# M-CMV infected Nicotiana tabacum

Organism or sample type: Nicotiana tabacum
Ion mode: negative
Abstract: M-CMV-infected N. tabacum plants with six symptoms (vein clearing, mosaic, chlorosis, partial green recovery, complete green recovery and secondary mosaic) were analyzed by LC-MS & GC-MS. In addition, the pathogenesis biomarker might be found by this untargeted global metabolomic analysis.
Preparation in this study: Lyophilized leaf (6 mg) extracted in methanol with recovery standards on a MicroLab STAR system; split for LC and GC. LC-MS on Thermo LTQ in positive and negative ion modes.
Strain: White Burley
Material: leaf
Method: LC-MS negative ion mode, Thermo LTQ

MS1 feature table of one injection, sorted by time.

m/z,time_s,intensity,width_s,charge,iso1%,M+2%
224.0,181,6.6e2,14,-,-,-
501.2,181,6.6e2,3,-,-,-
250.2,181,2.0e3,3,-,-,-
620.0,181,8.2e2,1,-,-,-
329.1,181,6.6e2,4,-,-,-
178.2,182,1.9e3,9,-,-,-
341.0,182,1.0e3,3,-,-,-
197.2,182,1.0e3,5,-,-,-
416.6,182,6.3e2,3,-,-,-
411.2,182,9.5e2,4,-,-,-
375.1,183,2.4e3,2,1,28,-
413.2,183,8.4e2,4,-,-,-
397.3,183,7.8e2,2,-,-,-
374.1,183,5.9e2,15,-,-,-
250.6,183,3.5e3,5,-,-,-
254.6,183,2.9e3,9,-,-,-
299.1,183,1.0e3,3,-,-,-
291.1,183,5.8e2,10,-,-,-
357.2,183,1.5e3,6,-,-,-
644.6,183,7.0e2,4,-,-,-
250.9,184,2.5e3,8,-,-,-
96.2,184,1.6e3,6,-,-,-
680.8,184,9.0e2,5,-,-,-
82.1,184,6.9e2,6,-,-,-
280.8,184,6.7e2,10,-,-,-
369.9,184,6.4e2,2,-,-,-
485.3,184,3.5e3,2,1,36,-
221.0,184,1.5e3,4,-,-,-
368.8,184,1.3e3,3,-,-,-
368.1,184,1.2e3,3,-,-,-
315.1,184,9.6e2,4,-,-,-
248.2,184,8.2e2,5,-,-,-
273.2,184,6.3e2,3,-,-,-
474.6,184,6.3e2,2,-,-,-
684.4,185,1.7e3,2,-,-,-
263.0,185,1.1e3,3,-,-,-
551.3,185,1.0e3,3,-,-,-
407.1,185,8.9e2,2,-,-,-
670.3,185,8.7e2,7,1,59,-
317.5,185,8.5e2,7,-,-,-
616.2,185,7.0e2,5,-,-,-
429.4,185,6.9e2,5,-,-,-
293.1,185,6.5e2,4,-,-,-
362.2,185,6.2e2,3,-,-,-
716.3,185,5.3e3,2,1,48,21
448.2,185,9.1e2,2,-,-,-
350.8,185,8.7e2,3,-,-,-
423.2,185,8.3e2,2,-,-,-
744.4,185,7.0e2,5,-,-,-
639.3,185,6.9e2,4,-,-,-
725.4,185,6.7e2,4,1,60,-
491.0,185,6.3e2,6,-,-,-
358.4,185,5.9e2,11,-,-,-
445.3,186,2.5e3,2,1,44,26
417.3,186,1.3e3,3,-,-,-
249.1,186,1.1e3,3,-,-,-
415.3,186,9.6e2,3,-,-,-
421.0,186,8.0e2,6,-,-,-
259.0,186,7.3e2,4,-,-,-
548.3,186,6.5e2,6,-,-,-
615.3,186,6.4e2,12,-,-,-
478.2,186,9.5e2,4,-,-,-
472.3,186,7.4e2,5,-,-,-
456.7,186,7.0e2,3,-,-,-
747.0,186,6.1e2,4,-,-,-
357.4,186,6.1e2,3,-,-,-
295.1,186,6.1e2,6,-,-,-
724.2,186,5.9e2,5,-,-,-
266.9,187,1.0e3,11,-,-,-
264.9,187,6.9e2,4,-,-,-
383.3,187,9.4e2,4,-,-,-
197.1,187,9.3e2,4,-,-,-
435.3,187,8.9e2,4,-,-,-
471.3,187,8.4e2,5,-,-,-
689.4,187,7.2e2,7,-,-,-
603.2,187,6.0e2,3,-,-,-
430.2,188,1.3e3,3,-,-,-
448.6,188,1.2e3,3,-,-,-
481.3,188,1.2e3,5,-,-,-
433.1,188,1.1e3,2,-,-,-
552.4,188,8.7e2,7,-,-,-
492.7,188,6.8e2,2,-,-,-
479.3,188,2.1e3,3,-,-,-
450.2,188,1.2e3,1,-,-,-
449.1,188,1.1e3,3,-,-,-
409.3,188,9.2e2,4,-,-,-
423.4,188,8.5e2,2,-,-,-
643.5,188,5.8e2,4,-,-,-
225.0,189,3.2e3,2,1,23,-
206.9,189,2.4e3,7,-,-,-
206.2,189,1.1e3,3,-,-,-
869.4,189,7.6e2,2,1,56,-
566.5,189,7.5e2,3,-,-,-
530.8,189,6.5e2,6,-,-,-
300.2,189,8.8e2,5,-,-,-
751.8,190,1.8e3,2,-,-,-
289.7,190,1.4e3,3,-,-,-
359.3,190,1.1e3,3,-,-,-
428.4,190,8.4e2,10,-,-,-
405.2,190,8.2e2,2,-,-,-
403.4,190,7.1e2,4,-,-,-
361.4,190,6.9e2,4,-,-,-
586.3,190,6.7e2,6,-,-,-
760.5,190,6.1e2,11,-,-,-
328.0,190,5.5e3,3,1,21,7
325.9,190,4.9e3,3,-,-,-
716.4,190,4.7e3,4,1,42,18
506.9,190,3.8e3,4,1,11,-
777.9,190,3.8e3,3,-,-,-
511.1,190,3.8e3,2,1,18,-
277.8,190,3.1e3,2,-,-,-
279.9,190,3.0e3,2,-,-,-
998.8,190,2.0e3,2,1,37,-
306.9,190,1.4e3,2,-,-,-
316.2,190,1.3e3,4,-,-,-
431.2,190,1.2e3,3,-,-,-
314.0,190,1.0e3,3,-,-,-
756.1,190,1.0e3,2,1,44,-
527.0,190,1.0e3,4,-,-,-
777.2,190,9.2e2,2,-,-,-
528.0,190,9.0e2,2,1,50,-
772.2,190,8.1e2,3,-,-,-
525.0,190,6.4e2,5,-,-,-
709.6,190,6.2e2,6,-,-,-
585.2,190,6.0e2,4,-,-,-
507.1,191,4.4e3,2,1,10,-
305.1,191,3.6e3,1,-,-,-
132.1,191,2.9e3,98,-,-,-
754.1,191,2.7e3,2,1,33,-
768.1,191,2.6e3,2,1,50,-
327.2,191,2.6e3,2,-,-,-
306.0,191,2.0e3,2,-,-,-
766.1,191,1.6e3,2,-,-,-
521.1,191,1.5e3,2,-,-,-
82.4,191,1.3e3,3,-,-,-
996.8,191,1.2e3,3,-,-,-
599.7,191,1.1e3,2,1,63,-
429.1,191,1.1e3,5,-,-,-
289.1,191,1.0e3,4,-,-,-
750.1,191,9.9e2,2,-,-,-
301.9,191,8.4e2,2,-,-,-
776.0,191,8.3e2,3,-,-,-
282.1,191,7.8e2,3,-,-,-
301.2,191,7.2e2,5,-,-,-
773.1,191,7.1e2,4,-,-,-
390.2,191,6.2e2,11,-,-,-
775.1,191,6.2e2,3,-,-,-
194.2,191,6.1e2,16,-,-,-
779.8,191,4.8e3,2,1,22,-
197.4,191,1.6e3,3,-,-,-
625.2,191,5.9e2,3,-,-,-
315.8,192,1.0e3,5,-,-,-
90.1,192,3.0e3,40,-,-,-
582.6,192,6.0e2,2,1,51,-
515.4,193,6.6e2,5,-,-,-
229.1,193,5.0e3,3,1,17,-
451.3,193,1.3e3,2,-,-,-
443.2,193,7.2e2,7,-,-,-
176.0,193,6.5e2,16,-,-,-
686.3,193,6.4e2,7,-,-,-
391.2,193,5.9e2,7,-,-,-
399.0,194,1.4e3,2,-,-,-
160.3,194,1.1e3,6,-,-,-
222.1,194,1.0e3,8,-,-,-
572.2,194,7.5e2,5,-,-,-
477.3,194,7.1e2,2,-,-,-
556.4,194,6.9e2,9,-,-,-
685.2,194,6.6e2,2,-,-,-
228.3,194,1.5e3,17,-,-,-
571.2,194,1.2e3,3,-,-,-
272.7,194,8.0e2,5,-,-,-
533.4,194,7.5e2,7,-,-,-
487.3,194,6.9e2,3,-,-,-
720.5,194,6.5e2,2,-,-,-
598.1,195,3.4e3,3,1,32,-
573.2,195,1.4e3,5,-,-,-
595.1,195,9.5e2,7,-,-,-
348.9,195,9.1e2,3,-,-,-
334.1,195,8.0e2,2,-,-,-
486.4,195,7.7e2,4,-,-,-
356.9,195,7.0e2,5,-,-,-
409.4,195,5.9e2,5,-,-,-
317.2,195,5.8e2,4,-,-,-
657.4,195,1.3e3,3,1,32,-
523.2,195,1.1e3,3,1,42,-
673.5,195,6.2e2,10,-,-,-
465.2,195,6.0e2,10,-,-,-
557.3,196,1.3e3,4,1,35,-
372.7,196,8.9e2,7,-,-,-
440.9,196,7.6e2,2,-,-,-
220.4,196,7.2e2,8,-,-,-
296.2,196,6.1e2,4,-,-,-
401.4,196,6.0e2,3,-,-,-
456.3,196,6.0e2,5,-,-,-
731.2,196,4.6e3,2,1,35,-
596.3,196,1.8e3,5,-,-,-
597.2,196,1.5e3,5,-,-,-
684.3,196,1.3e3,5,-,-,-
373.3,196,1.1e3,5,-,-,-
584.8,196,1.1e3,2,-,-,-
206.2,196,1.0e3,6,-,-,-
259.0,196,8.6e2,9,-,-,-
576.2,196,5.8e2,9,-,-,-
381.2,197,5.0e3,2,1,18,-
670.2,197,1.8e3,2,1,29,-
236.2,197,1.6e3,10,-,-,-
578.5,197,8.7e2,8,1,61,-
347.2,197,8.0e2,6,-,-,-
353.2,197,7.5e2,5,-,-,-
494.2,197,6.9e2,8,-,-,-
669.0,197,6.7e2,4,-,-,-
482.4,197,9.0e2,5,-,-,-
434.3,197,8.2e2,3,-,-,-
502.3,197,8.1e2,8,-,-,-
730.5,197,8.0e2,5,-,-,-
422.7,197,6.9e2,5,-,-,-
334.6,197,5.8e2,3,-,-,-
174.1,198,9.1e2,9,-,-,-
313.1,198,8.5e2,4,-,-,-
478.6,198,7.9e2,2,-,-,-
427.2,198,6.7e2,2,-,-,-
477.3,198,6.5e2,7,-,-,-
528.4,198,6.5e2,7,-,-,-
606.0,198,5.9e2,3,-,-,-
475.3,198,1.5e3,2,-,-,-
383.0,198,8.7e2,5,-,-,-
641.3,198,6.9e2,9,-,-,-
508.3,198,5.9e2,14,-,-,-
236.8,199,2.9e3,8,-,-,-
518.9,199,2.4e3,2,1,39,-
250.3,199,1.6e3,3,-,-,-
518.2,199,8.7e2,5,-,-,-
568.1,199,6.5e2,2,-,-,-
581.1,199,6.0e2,3,-,-,-
415.2,199,2.1e3,2,-,-,-
805.4,199,2.0e3,1,-,-,-
625.3,199,7.1e2,4,1,62,-
339.1,199,6.9e2,5,-,-,-
636.4,199,6.6e2,5,-,-,-
366.4,199,6.3e2,6,-,-,-
582.2,199,6.1e2,8,-,-,-
305.1,199,5.9e2,5,-,-,-
470.1,200,2.2e3,2,1,39,-
429.1,200,2.0e3,2,1,34,-
680.9,200,1.2e3,2,1,62,-
837.5,200,1.1e3,3,-,-,-
683.0,200,6.8e2,9,-,-,-
704.1,200,6.1e2,2,-,-,-
222.8,200,2.6e3,15,-,-,-
178.2,200,2.1e3,5,-,-,-
559.3,200,8.4e2,3,1,49,-
330.2,200,8.0e2,8,-,-,-
354.4,200,6.0e2,5,-,-,-
804.3,200,5.8e2,3,-,-,-
428.4,201,9.5e2,6,-,-,-
717.3,201,8.7e2,2,-,-,-
319.9,201,6.9e2,3,-,-,-
803.3,201,5.9e2,4,-,-,-
396.4,201,5.9e2,5,-,-,-
421.0,201,5.8e2,10,-,-,-
250.8,201,1.8e3,12,-,-,-
476.4,201,1.0e3,2,-,-,-
144.2,202,2.4e3,11,-,-,-
416.3,202,9.1e2,7,-,-,-
465.0,202,9.1e2,5,-,-,-
325.2,202,6.9e2,4,-,-,-
212.0,202,6.7e2,8,-,-,-
426.9,202,6.4e2,10,-,-,-
215.0,202,1.4e3,4,-,-,-
341.2,202,1.3e3,3,-,-,-
212.4,202,1.2e3,5,-,-,-
577.4,202,7.8e2,2,-,-,-
605.6,202,6.9e2,4,-,-,-
520.9,203,3.5e3,2,-,-,-
249.1,203,2.2e3,3,-,-,-
417.3,203,1.8e3,2,-,-,-
96.2,203,1.4e3,2,-,-,-
315.1,203,9.6e2,6,-,-,-
385.1,203,1.2e3,3,1,30,-
507.3,203,6.1e2,6,-,-,-
368.6,203,6.1e2,3,-,-,-
435.5,203,5.8e2,3,-,-,-
430.9,204,3.8e3,2,-,-,-
264.3,204,1.0e3,7,-,-,-
265.1,204,8.4e2,6,-,-,-
273.0,204,8.1e2,9,-,-,-
357.1,204,6.7e2,3,-,-,-
312.7,204,9.7e2,5,-,-,-
281.4,204,6.7e2,3,-,-,-
280.6,204,6.4e2,6,-,-,-
463.3,204,5.9e2,8,-,-,-
187.1,205,3.0e3,4,-,-,-
685.3,205,2.0e3,3,1,59,-
250.5,205,2.1e3,2,-,-,-
371.6,205,7.8e2,5,-,-,-
658.5,205,5.9e2,7,-,-,-
204.1,205,1.2e3,9,-,-,-
319.6,205,6.8e2,4,-,-,-
602.5,205,6.3e2,8,-,-,-
485.0,205,6.2e2,13,-,-,-
282.1,205,6.2e2,11,-,-,-
220.2,206,1.7e3,3,-,-,-
222.3,206,1.4e3,5,-,-,-
819.3,206,9.7e2,2,1,37,-
344.3,206,8.1e2,10,-,-,-
366.6,206,6.7e2,6,-,-,-
616.4,206,5.9e2,8,-,-,-
328.6,206,9.5e2,3,-,-,-
510.4,206,6.4e2,4,-,-,-
592.9,206,6.3e2,7,-,-,-
245.0,207,4.9e3,2,1,15,-
258.7,207,1.0e3,14,-,-,-
263.2,207,7.3e2,8,-,-,-
670.3,207,6.0e2,3,-,-,-
454.1,207,1.8e3,3,-,-,-
837.3,208,2.7e3,2,1,48,17
343.3,208,2.2e3,8,-,-,-
410.5,208,1.2e3,4,-,-,-
371.0,208,7.1e2,3,-,-,-
836.7,208,7.1e2,4,-,-,-
539.2,208,6.8e2,14,-,-,-
369.0,208,6.7e2,7,-,-,-
598.3,208,6.6e2,3,-,-,-
514.2,208,6.6e2,8,-,-,-
396.1,208,6.2e2,5,-,-,-
296.4,208,6.1e2,3,-,-,-
527.6,208,5.9e2,7,-,-,-
220.9,208,1.8e3,3,-,-,-
384.7,208,9.3e2,4,-,-,-
542.2,208,8.7e2,4,-,-,-
722.3,208,6.3e2,6,-,-,-
478.2,208,6.3e2,6,-,-,-
560.5,208,6.3e2,5,-,-,-
825.1,208,6.0e2,2,-,-,-
422.3,208,5.9e2,8,-,-,-
342.5,208,5.8e2,14,-,-,-
419.3,209,4.8e3,2,1,31,12
252.1,209,8.4e2,2,-,-,-
477.3,209,7.2e2,7,-,-,-
523.4,209,5.8e2,6,-,-,-
417.2,209,2.3e3,2,1,40,-
550.3,209,1.1e3,5,-,-,-
463.3,209,1.1e3,4,-,-,-
623.3,209,1.0e3,2,-,-,-
488.4,209,6.9e2,8,-,-,-
442.6,209,6.8e2,1,-,-,-
503.1,209,6.5e2,5,-,-,-
472.4,209,6.2e2,2,-,-,-
326.1,209,6.2e2,9,-,-,-
584.4,209,6.1e2,8,-,-,-
519.1,210,5.5e3,3,1,45,16
141.0,210,1.8e3,12,-,-,-
578.5,210,1.6e3,2,1,25,-
178.3,210,1.5e3,5,-,-,-
516.6,210,1.5e3,3,-,-,-
518.4,210,1.4e3,3,-,-,-
577.4,210,1.2e3,3,-,-,-
541.2,210,7.7e2,3,-,-,-
381.0,210,7.5e2,10,-,-,-
641.2,210,6.1e2,2,-,-,-
525.6,210,6.1e2,3,-,-,-
434.4,210,6.0e2,14,-,-,-
517.3,210,2.4e3,2,-,-,-
355.1,210,1.7e3,4,-,-,-
236.2,210,1.3e3,4,-,-,-
525.2,210,1.2e3,3,-,-,-
456.4,210,7.8e2,4,-,-,-
601.1,211,2.9e3,2,-,-,-
307.1,211,1.5e3,3,-,-,-
584.9,211,8.0e2,4,-,-,-
275.0,211,7.9e2,9,-,-,-
295.1,211,7.8e2,10,-,-,-
364.3,211,7.7e2,2,-,-,-
468.4,211,7.0e2,2,-,-,-
551.9,211,5.9e2,10,-,-,-
549.2,211,2.9e3,3,-,-,-
625.3,211,2.5e3,2,1,33,-
505.3,211,1.1e3,2,-,-,-
603.2,211,1.0e3,2,-,-,-
272.6,211,9.3e2,5,-,-,-
600.3,211,6.6e2,3,-,-,-
309.1,211,6.5e2,4,-,-,-
558.5,211,6.1e2,6,-,-,-
669.4,211,6.0e2,4,-,-,-
391.3,211,5.9e2,10,-,-,-
479.1,211,5.9e2,4,-,-,-
436.6,211,5.8e2,2,-,-,-
217.0,211,5.8e2,22,-,-,-
254.5,212,3.3e3,53,-,-,-
647.2,212,2.4e3,1,1,32,20
266.9,212,1.6e3,11,-,-,-
312.5,212,6.7e2,4,-,-,-
499.6,212,6.1e2,5,-,-,-
444.2,212,1.2e3,2,-,-,-
258.4,212,8.0e2,5,-,-,-
570.4,212,7.5e2,1,1,55,-
716.6,212,6.1e2,5,1,58,-
380.3,212,6.1e2,3,-,-,-
106.3,213,3.3e3,3,-,-,-
154.1,213,2.4e3,2,-,-,-
